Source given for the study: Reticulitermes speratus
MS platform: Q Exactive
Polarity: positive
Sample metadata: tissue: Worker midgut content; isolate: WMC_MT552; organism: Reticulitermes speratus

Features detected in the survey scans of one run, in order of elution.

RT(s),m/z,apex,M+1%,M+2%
2080,828.518,4.1e4,-,-
2080,247.105,3.6e4,-,-
2080,697.228,3.4e4,-,-
2080,269.063,2.8e4,-,-
2080,784.491,2.6e4,-,-
2080,225.149,2.4e4,-,-
2080,279.232,2.2e4,-,-
2082,783.070,1.2e5,-,-
2082,880.540,7.9e4,-,-
2082,791.056,7.4e4,-,-
2082,458.162,7.2e4,-,-
2082,913.530,7.1e4,-,-
2082,842.525,4.7e4,-,-
2082,662.588,4.5e4,-,-
2082,834.509,4.3e4,-,-
2082,533.842,4.2e4,-,-
2082,681.254,4.0e4,-,-
2082,320.207,3.9e4,-,-
2082,244.191,3.3e4,-,-
2082,373.963,3.1e4,-,-
2082,687.202,3.1e4,-,-
2082,350.893,2.9e4,-,-
2084,898.467,1.0e5,67,-
2084,760.803,4.3e4,-,-
2084,282.279,4.0e4,-,-
2084,934.517,3.5e4,-,-
2084,239.128,3.3e4,-,-
2084,256.263,2.8e4,-,-
2084,271.144,2.2e4,-,-
2086,632.525,1.1e5,53,-
2086,920.564,1.0e5,-,-
2086,908.622,7.7e4,-,-
2086,653.455,6.9e4,-,-
2086,431.238,3.7e4,-,-
2086,702.536,3.3e4,-,-
2088,550.218,9.4e4,-,-
2088,700.528,5.2e4,-,-
2088,570.458,3.7e4,-,-
2091,768.553,1.2e5,-,-
2091,332.279,3.8e4,-,-
2093,756.494,1.3e5,-,-
2095,520.509,1.3e5,-,-
2095,282.222,1.2e5,-,-
2095,832.242,8.0e4,-,-
2095,371.101,6.8e4,-,-
2095,386.253,3.7e4,-,-
2097,792.566,1.2e5,-,-
2097,813.065,1.0e5,-,-
2097,568.530,9.5e4,-,-
2097,1013.560,9.0e4,-,-
2097,708.578,8.6e4,-,-
2097,225.102,6.5e4,-,-
2097,446.291,6.4e4,-,-
2097,222.112,5.5e4,-,-
2097,241.204,5.4e4,-,-
2097,273.185,3.6e4,-,-
2097,222.170,3.5e4,-,-
2100,883.518,1.3e5,-,-
2100,902.571,1.3e5,-,-
2100,953.511,1.2e5,-,-
2100,854.574,1.2e5,-,-
2100,785.088,1.1e5,-,-
2100,1014.568,1.0e5,-,-
2100,533.341,8.4e4,-,-
2100,379.249,7.5e4,-,-
2100,224.186,6.6e4,-,-
2100,494.250,6.3e4,-,-
2100,260.153,3.8e4,-,-
2102,423.275,1.1e5,-,-
2102,682.474,1.0e5,-,-
2102,565.424,8.4e4,-,-
2102,328.011,5.7e4,-,-
2104,514.438,1.2e5,-,-
2104,562.520,1.0e5,-,-
2104,696.652,9.9e4,-,-
2104,342.264,4.5e4,-,-
2106,812.542,1.2e5,-,-
2106,728.604,8.5e4,-,-
2106,748.525,7.3e4,-,-
2106,711.521,6.2e4,-,-
2109,490.426,1.1e5,-,-
2109,649.423,1.0e5,-,-
2109,770.570,3.6e4,-,-
2111,732.553,6.9e4,69,-
2111,791.593,4.4e4,-,-
2111,330.966,3.2e4,-,-
2111,831.511,2.4e4,-,-
2113,577.519,1.2e5,47,-
2113,818.461,1.1e5,-,-
2113,794.449,9.3e4,27,-
2113,824.474,8.5e4,60,-
2113,840.449,8.1e4,36,-
2113,774.460,5.9e4,-,-
2113,772.549,4.7e4,-,-
2113,465.335,4.3e4,-,-
2113,682.562,4.1e4,-,-
2113,343.284,3.8e4,-,-
2113,618.567,3.2e4,-,-
2113,392.994,2.2e4,-,-
2115,817.459,7.7e4,-,-
